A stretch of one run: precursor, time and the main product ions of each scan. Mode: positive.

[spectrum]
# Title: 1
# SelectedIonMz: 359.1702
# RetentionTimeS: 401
mass	int
70.066	100
88.077	31
116.075	18
141.107	15
155.083	15
261.137	15
84.082	11
147.077	11
212.108	11
226.086	11
262.114	11
102.060	7
127.090	7
134.051	7
175.125	7
245.086	7
289.029	7
58.069	4
86.889	4
115.058	4
129.110	4
130.062	4

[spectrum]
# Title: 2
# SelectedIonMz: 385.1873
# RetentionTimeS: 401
mass	int
70.066	100
270.115	45
116.072	40
231.106	19
155.086	13
136.064	13
134.031	11
198.132	10
127.090	8
288.124	5
88.023	4
385.183	4

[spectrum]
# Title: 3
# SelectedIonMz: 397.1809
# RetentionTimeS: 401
mass	int
100.079	100
136.066	13
250.103	12
270.118	8
120.048	5
72.046	4
116.072	4
70.068	3
97.030	3
121.049	3

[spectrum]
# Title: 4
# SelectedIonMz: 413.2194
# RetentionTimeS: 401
mass	int
227.112	100
100.083	55
70.067	37
116.075	37
120.049	37
130.052	37
185.084	37
217.107	37
235.108	37
250.099	37
298.157	37
387.769	37
84.049	18
90.870	18
97.012	18
101.070	18
110.071	18
136.073	18
139.064	18
143.040	18
158.088	18
162.028	18

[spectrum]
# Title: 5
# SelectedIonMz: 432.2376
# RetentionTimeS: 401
mass	int
432.242	100
175.121	23
260.134	17
268.151	17
286.159	17
414.242	17
129.103	11
130.110	11
133.096	11
154.069	11
158.099	11
226.124	11
240.114	11
269.128	11
308.106	11
311.098	11
70.043	6
86.097	6
101.067	6
127.098	6
142.078	6
166.044	6

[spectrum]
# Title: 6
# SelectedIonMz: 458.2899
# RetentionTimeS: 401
mass	int
458.288	100
157.116	23
440.279	15
346.052	13
441.261	11
112.091	9
129.110	9
70.065	6
399.246	6
197.138	5
237.138	5
254.173	5
353.242	5
354.228	5
371.255	5
226.119	4
244.173	4
302.187	4
328.045	4
335.241	4
361.202	4
423.258	4

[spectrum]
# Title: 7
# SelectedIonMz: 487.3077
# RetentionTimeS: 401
mass	int
487.309	100
226.166	27
458.285	21
308.103	15
343.245	14
70.067	14
152.040	13
129.107	10
179.050	7
233.065	7
242.120	6
340.086	6
370.222	6
388.237	6
56.052	4
183.084	4
227.112	4
243.077	4
244.189	4
246.187	4
258.118	4
259.133	4

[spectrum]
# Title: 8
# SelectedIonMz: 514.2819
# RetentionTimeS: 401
mass	int
514.284	100
487.330	18
70.063	12
226.166	12
251.120	12
343.245	12
368.037	12
417.245	12
77.019	6
86.099	6
152.045	6
157.086	6
169.096	6
183.143	6
184.078	6
200.079	6
205.096	6
206.063	6
213.131	6
242.133	6
243.109	6
255.113	6

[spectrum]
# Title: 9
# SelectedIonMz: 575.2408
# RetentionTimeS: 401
mass	int
575.245	100
514.326	5
348.092	4
358.135	4
372.201	4
393.898	4
429.179	4
430.164	4
557.270	4
65.003	2
84.045	2
125.881	2
204.073	2
214.129	2
228.125	2
262.130	2
289.103	2
309.135	2
322.974	2
386.099	2
389.173	2
432.438	2

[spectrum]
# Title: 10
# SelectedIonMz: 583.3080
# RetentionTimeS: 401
mass	int
583.305	100
575.238	68
371.182	24
230.129	10
486.255	10
207.119	5
213.135	5
251.106	5
268.160	5
316.955	5
354.148	5
373.216	5
403.142	5
417.943	5
433.192	5
460.221	5
468.310	5
524.250	5
539.101	5
553.276	5
557.161	5
565.100	5

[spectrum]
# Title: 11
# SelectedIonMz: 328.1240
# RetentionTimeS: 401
mass	int
70.070	100
199.078	60
266.086	60
95.061	40
98.985	40
110.072	40
126.056	40
175.002	40
185.103	40
235.084	40
239.070	40
254.077	40
264.134	40
283.112	40
311.098	40
328.128	40
64.891	20
86.097	20
89.056	20
93.871	20
96.049	20
97.032	20

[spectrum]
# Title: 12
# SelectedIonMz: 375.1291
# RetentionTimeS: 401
mass	int
110.038	100
128.050	34
243.083	30
70.068	8
242.083	6
197.071	5
97.033	4
130.050	4
133.055	4
152.052	4
188.052	4
225.077	4

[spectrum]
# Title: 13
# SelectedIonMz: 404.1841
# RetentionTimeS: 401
mass	int
104.109	100
258.118	44
229.128	41
70.070	17
110.038	17
243.092	17
120.086	11
128.056	11
236.156	11
254.169	11
284.114	11
115.078	6
119.144	6
132.065	6
141.105	6
148.065	6
151.083	6
169.069	6
180.046	6
184.080	6
186.108	6
197.081	6

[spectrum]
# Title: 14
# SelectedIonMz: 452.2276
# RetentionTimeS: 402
mass	int
70.066	100
355.178	100
452.234	100
136.063	75
227.071	50
240.108	50
280.127	50
337.164	50
91.995	25
102.055	25
104.110	25
107.018	25
142.038	25
145.122	25
156.062	25
159.943	25
177.040	25
182.049	25
200.045	25
201.112	25
213.137	25
229.119	25

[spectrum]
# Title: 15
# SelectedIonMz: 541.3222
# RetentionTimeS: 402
mass	int
84.082	100
129.103	100
181.106	100
70.067	50
150.059	50
151.097	50
204.103	50
213.139	50
243.127	50
244.052	50
263.148	50
285.941	50
302.016	50
302.136	50
329.173	50
355.043	50
385.219	50
386.002	50
386.185	50
416.120	50
425.727	50
426.209	50

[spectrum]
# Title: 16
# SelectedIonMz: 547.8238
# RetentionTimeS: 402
mass	int
209.108	100
547.819	50
70.066	25
110.077	25
136.058	25
156.078	25
158.146	25
159.120	25
166.063	25
181.125	25
192.074	25
210.097	25
221.109	25
223.160	25
224.150	25
229.128	25
230.114	25
237.142	25
252.824	25
284.064	25
303.118	25
304.152	25

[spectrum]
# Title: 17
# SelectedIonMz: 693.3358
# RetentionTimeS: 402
mass	int
693.341	100
490.251	5
674.374	5
691.185	5
86.099	3
166.069	3
169.021	3
322.158	3
328.139	3
412.045	3
428.070	3
518.487	3
525.203	3
547.806	3
548.243	3
560.040	3
562.831	3
563.718	3
615.263	3
622.265	3
639.104	3
674.137	3

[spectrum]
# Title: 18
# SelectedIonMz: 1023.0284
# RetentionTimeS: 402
mass	int
1023.028	100
693.341	47
44.932	6
91.872	6
162.082	6
179.881	6
185.955	6
289.330	6
338.773	6
342.779	6
360.804	6
384.681	6
441.665	6
503.202	6
539.770	6
549.099	6
553.104	6
607.202	6
673.878	6
693.859	6
716.083	6
737.187	6

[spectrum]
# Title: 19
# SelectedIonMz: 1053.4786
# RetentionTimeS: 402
mass	int
1053.480	100
762.376	4
1023.005	2
1023.540	2

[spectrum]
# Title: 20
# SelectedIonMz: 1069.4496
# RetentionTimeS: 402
mass	int
1053.471	100
1069.460	76
778.345	12
1013.498	6
1053.275	6

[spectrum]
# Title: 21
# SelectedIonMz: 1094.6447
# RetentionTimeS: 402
mass	int
1069.451	100
1069.607	38
44.982	19
131.986	19
138.062	19
155.831	19
160.817	19
171.188	19
195.109	19
272.780	19
294.914	19
307.189	19
330.086	19
349.672	19
359.410	19
412.798	19
517.732	19
544.839	19
589.529	19
723.809	19
750.364	19
822.318	19

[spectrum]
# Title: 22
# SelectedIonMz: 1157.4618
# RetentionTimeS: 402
mass	int
1157.451	100
1061.469	93
43.069	14
770.348	14
1094.543	14
1094.654	14
78.962	7
127.031	7
258.166	7
305.927	7
436.682	7
579.273	7
608.280	7
672.948	7
752.583	7
783.376	7
840.593	7
875.493	7
876.703	7
885.459	7
896.778	7
938.901	7

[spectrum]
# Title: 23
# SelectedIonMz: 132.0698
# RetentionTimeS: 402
mass	int
62.930	100
44.051	47
86.064	34
68.053	26
58.066	9
69.077	9
41.042	6
43.029	6
90.055	6

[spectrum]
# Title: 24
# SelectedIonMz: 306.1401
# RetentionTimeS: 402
mass	int
70.067	100
74.061	85
84.045	52
130.052	42
159.081	25
177.040	23
131.049	17
85.041	15
181.066	13
185.044	10
113.038	9
58.066	9
56.051	8
76.041	8
112.043	7
92.018	5
132.070	5
231.102	4
86.064	3
102.061	3
160.014	3
169.069	3

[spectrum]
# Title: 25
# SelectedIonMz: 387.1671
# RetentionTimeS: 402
mass	int
184.076	100
86.098	7
84.045	4
159.079	3

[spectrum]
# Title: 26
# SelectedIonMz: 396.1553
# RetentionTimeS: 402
mass	int
120.049	100
184.082	6
259.095	5
92.053	4
214.076	3

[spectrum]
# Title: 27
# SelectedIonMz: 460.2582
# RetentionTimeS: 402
mass	int
129.105	100
460.257	60
216.145	49
120.051	21
198.130	21
244.171	21
70.066	15
84.084	10
141.105	10
156.076	10
175.123	10
199.080	10
214.080	10
309.175	10
327.180	10
345.237	10
442.215	10
171.085	5
181.095	5
185.097	5
187.089	5
191.895	5

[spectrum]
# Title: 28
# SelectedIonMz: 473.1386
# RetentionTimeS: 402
mass	int
344.078	100
264.109	35
184.080	27
246.039	20
81.037	4

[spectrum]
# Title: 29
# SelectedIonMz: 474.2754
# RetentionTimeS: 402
mass	int
129.105	100
344.081	81
345.077	80
184.080	47
264.107	38
230.159	31
265.113	31
474.280	30
323.181	26
246.035	15
185.078	13
84.082	11
341.191	9
244.169	9
213.092	5
281.174	5
377.209	5
70.066	4
74.062	4
86.097	4
212.151	4
247.045	4

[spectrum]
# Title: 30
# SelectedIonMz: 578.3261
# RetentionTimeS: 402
mass	int
189.129	100
204.086	64
375.233	38
187.112	30
126.057	24
186.085	24
286.190	24
345.085	24
72.084	14
129.110	14
265.110	14
144.070	10
150.057	10
184.082	10
229.128	10
230.157	10
241.165	10
323.183	10
344.073	10
357.236	10
474.320	10
138.070	5

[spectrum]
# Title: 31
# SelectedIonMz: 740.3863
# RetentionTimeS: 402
mass	int
366.150	100
375.238	93
578.323	27
286.185	23
204.103	21
189.127	15
489.284	11
126.056	7
186.087	7
362.202	7
620.780	7
59.902	4
138.060	4
159.116	4
187.120	4
209.958	4
215.146	4
220.070	4
235.104	4
238.067	4
241.170	4
256.754	4

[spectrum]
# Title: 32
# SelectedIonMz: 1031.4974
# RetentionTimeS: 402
mass	int
578.326	100
1031.491	72
740.392	26
657.261	26
375.241	25
366.155	7
489.268	6
204.092	3
292.112	3

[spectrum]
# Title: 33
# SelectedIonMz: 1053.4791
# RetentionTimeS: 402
mass	int
1053.485	100
578.330	25
1031.487	19
375.238	12
740.380	8
657.265	5
762.361	5
489.293	3
390.194	2
942.448	2
1013.494	2
204.094	2
274.107	2
286.192	2
366.160	2
651.337	2
125.923	1
187.811	1
189.131	1
261.239	1
274.768	1
292.131	1

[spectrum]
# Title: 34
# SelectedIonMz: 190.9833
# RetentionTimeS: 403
mass	int
142.966	100
172.974	49
62.991	39
93.003	39
78.988	30
124.954	30
70.029	20
74.026	20
84.045	20
148.117	20
190.983	20
57.076	10
76.036	10
86.002	10
88.039	10
103.887	10
108.914	10
116.028	10
125.966	10
160.971	10
175.998	10
46.033	8

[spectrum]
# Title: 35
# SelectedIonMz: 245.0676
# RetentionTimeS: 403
mass	int
70.066	100
142.033	72
80.052	14
58.996	9
67.041	9
108.050	9
114.046	9
62.009	5
78.980	5
81.033	5
83.020	5
84.048	5
86.943	5
96.045	5
101.026	5
112.054	5
124.957	5
125.079	5
129.104	5
142.953	5
148.069	5
154.068	5

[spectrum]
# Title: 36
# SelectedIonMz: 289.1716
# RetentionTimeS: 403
mass	int
186.032	100
112.027	22
140.022	18
70.069	13
158.032	13
243.053	13
71.068	9
84.046	9
115.091	9
116.022	9
156.084	9
168.014	9
196.084	9
212.057	9
214.024	9
215.050	9
40.006	4
58.995	4
84.995	4
98.063	4
102.013	4
117.081	4

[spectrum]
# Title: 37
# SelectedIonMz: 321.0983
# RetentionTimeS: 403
mass	int
130.055	100
129.017	89
211.023	52
84.044	48
101.016	33
157.012	33
175.025	27
55.045	13
82.069	13
89.022	13
111.989	13
128.074	13
140.022	13
156.082	13
165.020	13
169.073	13
174.080	13
185.052	13
186.030	13
201.038	13
209.062	13
212.012	13

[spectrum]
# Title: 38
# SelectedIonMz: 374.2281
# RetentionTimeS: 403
mass	int
136.069	100
46.066	50
70.070	50
84.081	50
88.042	50
129.110	50
130.057	50
142.943	50
157.079	50
212.115	50
215.116	50
253.099	50
282.170	50
101.112	25
107.025	25
134.030	25
146.065	25
148.052	25
149.016	25
153.066	25
156.070	25
168.076	25

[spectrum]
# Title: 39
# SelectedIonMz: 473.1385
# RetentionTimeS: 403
mass	int
344.081	100
264.112	28
184.080	21
246.039	10

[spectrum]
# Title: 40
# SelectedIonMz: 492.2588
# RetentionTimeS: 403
mass	int
344.079	100
264.109	36
184.078	21
133.052	15
246.035	8
163.069	6
97.029	3
115.042	3
127.044	3
295.115	3

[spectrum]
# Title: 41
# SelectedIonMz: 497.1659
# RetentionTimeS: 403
mass	int
497.171	100
399.252	26
133.052	20
306.987	13
420.023	13
70.064	7
115.045	7
120.047	7
130.051	7
136.071	7
145.052	7
148.889	7
174.089	7
177.040	7
178.063	7
181.063	7
221.114	7
223.070	7
229.086	7
241.096	7
259.104	7
281.076	7

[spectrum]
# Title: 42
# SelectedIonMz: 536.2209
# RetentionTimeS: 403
mass	int
281.064	100
147.067	38
229.126	38
341.041	38
221.087	29
415.063	29
277.059	19
297.091	19
299.080	19
310.192	19
358.063	19
427.214	19
503.143	19
81.045	10
97.025	10
119.058	10
120.070	10
136.061	10
156.082	10
158.028	10
191.142	10
199.035	10

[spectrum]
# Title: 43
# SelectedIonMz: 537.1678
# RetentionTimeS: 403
mass	int
519.150	100
281.069	50
147.063	38
282.066	38
415.063	38
416.052	38
72.081	25
148.072	25
229.130	25
231.053	25
258.067	25
282.309	25
421.115	25
153.042	13
183.031	13
184.082	13
187.209	13
201.118	13
222.089	13
228.240	13
235.991	13
246.066	13

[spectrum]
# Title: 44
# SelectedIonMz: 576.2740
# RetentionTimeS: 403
mass	int
269.123	100
348.079	100
136.064	67
229.135	67
231.105	67
259.133	67
274.110	67
346.047	67
408.254	67
76.926	33
81.038	33
132.054	33
163.017	33
201.096	33
204.093	33
215.113	33
298.078	33
318.055	33
330.141	33
356.162	33
375.721	33
385.056	33

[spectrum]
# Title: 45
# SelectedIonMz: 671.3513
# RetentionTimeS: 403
mass	int
671.342	100
300.170	52
468.255	51
229.124	20
503.256	20
186.078	14
576.277	14
44.005	7
138.064	7
169.113	7
204.093	7
210.901	7
233.235	7
255.868	7
258.076	7
260.897	7
264.233	7
277.031	7
293.062	7
318.792	7
328.124	7
342.121	7

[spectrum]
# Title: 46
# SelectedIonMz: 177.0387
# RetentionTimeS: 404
mass	int
71.071	100
70.070	67
85.043	67
114.077	50
56.966	33
86.027	33
87.067	17
96.125	17
102.095	17
111.039	17
113.077	17
119.032	17
131.051	17
132.846	17
133.916	17
134.108	17
148.973	17
42.942	14
44.050	14
45.038	14
47.983	14
51.010	14

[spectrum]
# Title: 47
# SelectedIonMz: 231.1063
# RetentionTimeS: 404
mass	int
70.067	100

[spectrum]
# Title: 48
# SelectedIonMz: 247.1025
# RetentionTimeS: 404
mass	int
136.068	100
70.066	22
84.046	11
148.062	7
55.019	5
88.040	5
114.059	5
41.038	3
42.033	3
83.039	3
116.072	3
119.042	3
132.070	3
137.075	3
149.081	3
165.069	3
230.074	3

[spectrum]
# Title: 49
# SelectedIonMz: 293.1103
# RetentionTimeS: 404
mass	int
132.070	100
160.066	44
114.058	14
88.042	11
86.063	10
74.061	6
102.057	4

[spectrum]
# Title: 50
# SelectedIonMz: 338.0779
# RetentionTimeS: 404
mass	int
132.070	100
160.066	50
181.066	16
263.042	11
114.058	9
102.057	6
86.063	5
155.083	4
74.064	3
88.046	3

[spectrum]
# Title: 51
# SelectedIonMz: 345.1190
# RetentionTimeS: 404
mass	int
173.096	100
127.090	59
156.071	31
70.066	21
44.050	14
110.065	5
155.086	5
82.038	4
136.069	4
263.042	4

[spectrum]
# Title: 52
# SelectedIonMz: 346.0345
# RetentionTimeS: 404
mass	int
173.100	100
115.124	88
284.024	55
136.066	32
214.061	32
174.104	32
98.987	26
99.094	26
127.090	26
128.092	26
141.002	26
168.014	26
242.017	26
302.048	26
70.071	19
72.083	19
113.110	19
124.969	19
137.065	19
143.018	19
157.079	19
170.030	19

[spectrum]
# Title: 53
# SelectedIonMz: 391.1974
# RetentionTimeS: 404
mass	int
149.030	100
147.116	98
84.082	88
130.089	63
129.107	50
88.043	34
262.144	28
136.068	25
209.098	25
102.058	20
184.114	20
226.126	20
227.074	20
373.194	20
60.044	15
112.042	15
304.172	15
355.181	15
101.108	10
199.128	10
231.081	10
244.145	10

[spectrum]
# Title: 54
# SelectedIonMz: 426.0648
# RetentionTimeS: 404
mass	int
136.066	100
97.031	10

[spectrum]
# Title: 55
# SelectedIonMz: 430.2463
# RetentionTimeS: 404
mass	int
129.105	100
186.128	76
136.064	43
297.164	20
279.156	14
84.082	12
116.072	7
267.151	6
315.174	4
333.204	4

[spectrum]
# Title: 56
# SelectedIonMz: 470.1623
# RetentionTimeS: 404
mass	int
208.067	100
238.081	86
256.093	68
386.110	55
179.054	33
130.055	31
136.063	19
243.050	19
245.064	19
291.073	19
434.140	19
97.031	15
129.104	15
162.024	15
186.128	15
226.082	15
274.105	15
289.062	15
372.060	15
81.034	12
146.087	12
170.031	12

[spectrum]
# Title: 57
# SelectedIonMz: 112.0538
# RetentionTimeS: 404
mass	int
95.028	100
67.033	80
68.014	80
112.052	60
52.022	40
94.051	40
40.017	20
50.069	20
69.024	20
70.043	20
41.001	17
41.944	17
43.032	17
44.958	17
53.020	17
55.055	17
55.942	17
58.951	17
62.036	17
65.059	17
66.040	17
70.941	17

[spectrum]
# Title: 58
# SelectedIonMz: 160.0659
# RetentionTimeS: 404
mass	int
100.079	100
70.068	30
71.070	30
86.007	30
114.040	30
80.051	20
83.051	20
43.042	10
44.052	10
55.061	10
56.051	10
59.050	10
60.081	10
67.024	10
68.052	10
72.083	10
96.073	10
98.013	10
110.880	10
42.013	9
53.052	9
57.057	9

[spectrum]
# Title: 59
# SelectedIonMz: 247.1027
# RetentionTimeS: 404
mass	int
136.066	100
84.045	13
148.069	7
102.058	4
174.083	4
70.065	3
119.038	3
130.052	3

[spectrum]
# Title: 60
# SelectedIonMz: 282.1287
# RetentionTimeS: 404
mass	int
74.062	100
120.068	79
85.031	38
102.055	38
84.045	14
56.050	14
69.036	11
127.047	8
87.049	6
97.033	6
98.062	6
138.058	6
144.077	6
162.080	6
61.030	5
116.073	5
136.064	5
198.078	5
43.020	3
55.019	3
57.035	3
70.067	3

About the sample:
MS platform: ABI Sciex 6600 TripleTOF
Run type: pooled QC
Sample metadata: treatment: quality control; sample source: MCF-7 cell; chromatography: Reversed phase; ACQUITY UPLC BEH Amide (100 x 2.1mm,1.7um); material: Breast cancer cells
Title: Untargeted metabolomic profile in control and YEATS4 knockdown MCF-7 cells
